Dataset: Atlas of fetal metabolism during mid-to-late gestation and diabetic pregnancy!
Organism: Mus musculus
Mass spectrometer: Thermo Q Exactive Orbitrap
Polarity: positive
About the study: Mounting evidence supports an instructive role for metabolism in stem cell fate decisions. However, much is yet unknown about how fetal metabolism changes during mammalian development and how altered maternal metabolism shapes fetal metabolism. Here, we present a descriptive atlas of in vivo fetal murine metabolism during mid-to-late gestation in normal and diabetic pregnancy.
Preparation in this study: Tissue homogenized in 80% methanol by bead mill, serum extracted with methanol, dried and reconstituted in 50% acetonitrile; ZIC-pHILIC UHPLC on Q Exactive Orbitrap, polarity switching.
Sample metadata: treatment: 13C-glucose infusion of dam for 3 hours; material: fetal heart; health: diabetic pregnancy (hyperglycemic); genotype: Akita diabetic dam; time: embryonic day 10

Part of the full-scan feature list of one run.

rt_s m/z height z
559 414.885 1.2e5 1
559 336.895 9.2e4 -
559 243.027 9.2e4 1
559 104.097 8.0e4 -
559 104.092 5.1e4 -
559 528.840 3.6e4 -
559 174.040 3.0e4 -
559 436.879 2.6e4 -
559 228.124 2.4e4 -
559 389.132 2.3e4 -
559 714.155 2.3e4 1
559 212.058 2.1e4 -
559 249.047 2.0e4 -
559 676.753 1.7e4 -
559 171.040 1.6e4 -
559 454.817 1.4e4 -
559 634.798 1.4e4 -
559 184.048 1.2e4 -
559 550.822 8.5e3 -
559 562.816 8.1e3 -
562 104.119 1.1e5 -
562 104.080 1.0e5 1
562 278.064 8.2e4 1
562 353.921 8.0e4 -
562 358.876 7.4e4 -
562 205.082 5.2e4 -
562 212.179 5.1e4 -
562 171.006 4.8e4 -
562 273.955 2.3e4 -
562 265.112 2.1e4 -
562 246.037 1.9e4 -
562 469.050 1.8e4 -
562 188.032 1.8e4 -
562 104.124 1.8e4 -
562 289.039 1.5e4 -
562 143.118 1.5e4 -
562 545.045 1.5e4 -
562 286.030 1.5e4 -
562 192.988 1.2e4 -
562 174.016 1.2e4 -
562 578.776 9.7e3 -
562 285.026 9.6e3 -
562 298.993 8.7e3 -
562 229.155 7.9e3 -
566 261.037 1.6e5 1
566 283.019 8.0e4 -
566 256.928 7.9e4 -
566 212.129 6.5e4 -
566 212.106 5.8e4 -
566 184.036 5.7e4 -
566 338.902 3.7e4 -
566 436.867 3.2e4 -
566 264.048 3.1e4 -
566 267.057 2.8e4 -
566 205.155 2.2e4 -
566 554.818 1.5e4 -
566 648.798 1.5e4 -
566 256.899 1.3e4 -
566 460.868 1.2e4 -
566 570.796 1.0e4 -
566 201.062 9.2e3 -
566 199.036 7.9e3 -
566 374.851 7.1e3 -
569 273.037 7.1e4 1
569 278.910 6.8e4 -
569 313.030 3.7e4 1
569 357.934 3.0e4 -
569 373.912 2.5e4 -
569 478.836 2.4e4 -
569 404.113 2.1e4 -
569 219.006 2.1e4 -
569 209.993 1.8e4 -
569 276.047 1.4e4 -
569 237.016 1.4e4 -
569 452.843 1.3e4 -
569 104.083 9.5e3 -
569 316.895 7.4e3 -
569 146.118 7.3e3 -
572 191.067 1.4e5 1
572 408.108 1.4e5 1
572 337.172 9.3e4 1
572 240.925 6.3e4 -
572 291.048 3.9e4 -
572 343.192 3.5e4 -
572 308.075 2.9e4 -
572 411.118 2.4e4 -
572 213.048 2.3e4 -
572 416.113 1.6e4 -
572 379.917 1.3e4 -
572 162.040 1.3e4 -
572 340.182 1.2e4 -
572 281.267 8.6e3 -
572 456.841 8.0e3 -
572 226.108 6.8e3 -
576 226.056 9.7e4 -
576 212.064 6.6e4 -
576 665.040 3.6e4 1
576 300.984 3.4e4 -
576 316.962 2.5e4 -
576 502.987 2.2e4 -
576 189.135 2.2e4 -
576 254.088 1.8e4 -
576 687.023 1.7e4 -
576 333.059 1.7e4 -
576 567.063 1.5e4 -
576 278.020 1.4e4 -
576 275.935 1.2e4 -
576 198.028 1.1e4 -
576 141.103 8.9e3 -
576 618.184 7.6e3 -
576 83.061 5.4e3 -
579 291.130 1.8e5 1
579 405.010 1.6e5 1
579 422.037 9.8e4 1
579 586.096 9.0e4 -
579 587.100 8.8e4 1
579 590.110 7.8e4 1
579 589.046 6.2e4 1
579 231.012 4.9e4 -
579 117.103 4.4e4 -
579 589.107 3.0e4 -
579 592.056 2.1e4 -
579 380.859 2.1e4 -
579 186.017 2.0e4 -
579 595.066 1.9e4 -
579 246.986 1.7e4 -
579 376.091 1.5e4 -
579 300.192 1.5e4 -
579 420.108 1.5e4 -
579 303.048 1.3e4 -
579 205.119 1.0e4 -
579 408.020 9.1e3 -
579 671.060 9.0e3 -
579 360.884 7.4e3 -
582 175.145 2.6e5 1
582 273.148 5.8e4 -
582 242.642 3.3e4 -
582 212.119 2.5e4 -
582 366.097 2.2e4 -
582 318.178 1.7e4 -
582 252.994 1.5e4 -
582 289.115 1.5e4 -
582 240.072 1.1e4 -
582 426.992 1.0e4 -
582 270.083 9.2e3 -
582 183.029 8.5e3 -
582 135.081 5.9e3 -
586 508.004 2.8e5 1
586 364.066 1.9e5 1
586 100.113 9.2e4 -
586 571.000 7.1e4 1
586 427.096 4.7e4 -
586 529.986 3.4e4 -
586 386.048 3.4e4 -
586 627.949 2.5e4 1
586 538.085 2.4e4 -
586 725.927 1.8e4 -
586 327.597 1.6e4 -
586 134.118 1.6e4 -
586 525.031 1.4e4 -
586 152.057 1.2e4 -
586 547.000 9.2e3 -
586 250.129 7.8e3 -
586 428.276 7.2e3 -
589 134.045 1.1e5 -
589 178.054 1.1e5 -
589 319.114 7.2e4 -
589 212.061 6.1e4 -
589 179.058 5.8e4 -
589 222.109 5.2e4 -
589 183.041 3.5e4 -
589 529.972 2.5e4 1
589 200.036 2.3e4 -
589 280.115 2.2e4 -
589 135.049 2.2e4 -
589 223.112 2.0e4 -
589 221.150 1.8e4 -
589 364.172 1.7e4 -
589 367.076 1.7e4 -
589 136.052 1.6e4 -
589 180.061 1.6e4 -
589 321.059 1.3e4 -
589 215.007 1.2e4 -
589 159.040 1.1e4 -
589 341.096 1.1e4 -
589 452.014 6.2e3 -
593 199.033 6.0e4 -
593 284.197 3.5e4 -
593 744.084 2.0e4 -
593 260.054 6.3e3 -
593 195.969 6.3e3 -
596 283.019 2.4e5 1
596 261.038 2.2e5 1
596 225.016 1.2e5 1
596 243.027 9.7e4 -
596 74.097 8.9e4 -
596 284.084 8.4e4 -
596 281.074 6.4e4 1
596 375.115 6.0e4 -
596 289.040 5.1e4 -
596 267.058 4.8e4 -
596 286.030 4.0e4 1
596 264.048 3.5e4 -
596 402.978 2.9e4 -
596 231.037 2.5e4 -
596 207.006 2.2e4 -
596 228.027 2.0e4 -
596 249.047 1.9e4 -
596 203.141 1.9e4 -
596 298.994 1.9e4 -
596 127.040 1.9e4 -
596 305.001 1.8e4 -
596 521.068 1.7e4 -
596 245.034 1.6e4 -
596 339.015 1.5e4 -
596 203.143 1.4e4 -
596 203.073 1.4e4 -
596 494.108 1.2e4 -
596 360.997 1.0e4 -
596 214.972 9.0e3 -
596 115.124 8.9e3 -
596 551.954 8.5e3 -
596 298.275 6.5e3 -
596 143.155 6.4e3 -
596 92.071 6.3e3 -
596 253.180 6.0e3 -
596 216.160 5.9e3 -
599 276.156 1.8e5 1
599 304.162 1.6e5 1
599 350.156 7.2e4 -
599 212.176 4.8e4 -
599 277.103 4.6e4 -
599 211.036 4.5e4 -
599 408.162 3.4e4 -
599 204.148 3.1e4 -
599 290.146 3.0e4 -
599 243.075 2.5e4 -
599 173.129 1.6e4 -
599 157.025 1.4e4 -
599 205.005 1.2e4 -
599 301.153 9.4e3 -
599 156.129 6.6e3 -
599 213.124 5.9e3 -
599 151.087 5.4e3 -
603 327.080 1.0e5 1
603 328.996 3.2e4 -
603 343.055 2.4e4 -
603 203.184 2.3e4 -
603 210.040 2.2e4 -
603 351.069 2.0e4 -
603 203.161 1.5e4 -
603 298.138 1.5e4 -
603 187.001 8.4e3 -
603 373.051 8.0e3 -
603 111.092 8.0e3 -
603 299.950 7.9e3 -
603 206.056 7.4e3 -
603 360.884 6.8e3 -
603 281.939 6.2e3 -
603 404.866 5.4e3 -
606 218.985 5.6e4 -
606 217.951 3.4e4 -
606 332.054 2.7e4 -
606 300.892 2.1e4 -
606 297.917 1.8e4 -
606 350.978 1.2e4 -
606 133.061 1.1e4 -
606 303.922 9.0e3 -
606 277.968 7.2e3 -
610 142.949 1.5e5 -
610 290.099 1.2e5 1
610 291.083 1.2e5 -
610 203.007 8.2e4 1
610 313.065 6.5e4 -
610 308.109 4.0e4 -
610 164.931 3.6e4 -
610 262.907 2.9e4 -
610 220.926 2.8e4 -
610 336.141 2.3e4 -
610 260.011 2.0e4 -
610 243.000 2.0e4 -
610 262.140 1.8e4 -
610 244.034 1.4e4 -
610 221.018 1.3e4 -
610 312.081 1.3e4 -
610 394.147 1.2e4 -
610 322.966 1.2e4 -
610 177.958 1.1e4 -
610 404.026 1.0e4 -
610 236.995 8.7e3 -
610 302.917 8.7e3 -
610 275.092 7.9e3 -
610 276.921 6.8e3 -
610 184.182 6.4e3 -
610 382.884 6.4e3 -
610 236.113 6.3e3 -
610 278.881 5.9e3 -
610 191.067 5.4e3 -
613 340.081 7.0e4 -
613 192.051 6.0e4 -
613 158.922 2.5e4 -
613 201.973 2.4e4 -
613 223.955 2.0e4 -
613 254.162 1.8e4 -
613 395.087 1.5e4 -
613 128.954 1.4e4 -
613 329.039 1.4e4 -
613 354.037 1.3e4 -
613 239.933 1.3e4 -
613 410.032 1.2e4 -
613 183.975 1.1e4 -
613 331.148 9.8e3 -
613 180.904 9.7e3 -
613 144.928 8.8e3 -
613 120.973 8.7e3 -
613 280.936 8.6e3 -
613 280.985 8.4e3 -
613 163.033 7.2e3 -
613 162.930 6.9e3 -
613 156.099 6.5e3 -
613 104.083 5.9e3 -
613 88.059 5.2e3 -
617 291.070 7.0e3 -
617 200.202 6.8e3 -
617 104.043 6.7e3 -
617 405.200 5.9e3 -
620 238.039 4.3e4 -
620 212.016 3.7e4 -
620 147.113 3.4e4 -
620 355.020 1.9e4 -
620 280.163 1.0e4 -
620 306.094 9.1e3 -
620 189.124 9.1e3 -
620 212.213 7.9e3 -
620 225.124 6.6e3 -
620 171.173 6.5e3 -
620 370.234 6.3e3 -
620 246.244 6.2e3 -
620 226.181 6.0e3 -
620 316.285 5.9e3 -
620 83.061 5.8e3 -
620 218.103 5.2e3 -
620 394.190 4.9e3 -
624 212.092 1.5e5 1
624 257.154 1.4e5 1
624 315.159 1.2e5 1
624 164.129 1.2e5 1
624 250.052 7.3e4 -
624 590.091 6.6e4 1
624 657.126 4.8e4 -
624 651.111 4.6e4 -
624 382.201 3.3e4 -
624 315.186 2.9e4 -
624 212.055 2.8e4 -
624 669.080 2.5e4 -
624 217.007 2.5e4 -
624 749.083 2.4e4 1
624 444.032 2.3e4 -
624 70.571 2.2e4 -
624 146.166 2.1e4 -
624 399.145 1.7e4 -
624 293.002 1.6e4 -
624 186.124 1.3e4 -
624 312.176 1.3e4 -
624 519.180 1.1e4 -
624 215.103 9.5e3 -
624 243.138 8.3e3 -
624 133.098 7.8e3 -
624 202.145 7.0e3 -
624 198.150 6.9e3 -
624 104.100 6.7e3 -
624 177.055 6.2e3 -
624 288.196 6.0e3 -
624 206.140 6.0e3 -
624 170.129 5.5e3 -
624 264.160 5.1e3 -
627 277.104 7.7e4 -
627 212.178 6.9e4 -
627 195.026 6.0e4 -
627 134.967 4.9e4 -
627 262.051 4.7e4 -
627 612.129 3.8e4 -
627 308.083 3.0e4 -
627 211.003 2.5e4 -
627 152.092 2.4e4 -
627 755.095 2.3e4 -
627 252.030 2.1e4 -
627 308.980 1.9e4 -
627 186.017 1.8e4 -
627 236.052 1.7e4 -
627 156.949 1.5e4 -
627 176.093 1.5e4 -
627 342.203 1.4e4 -
627 199.170 1.2e4 -
627 218.151 1.1e4 -
627 298.188 1.0e4 -
627 206.103 8.3e3 -
627 173.118 8.0e3 -
627 423.184 7.6e3 -
627 209.129 7.5e3 -
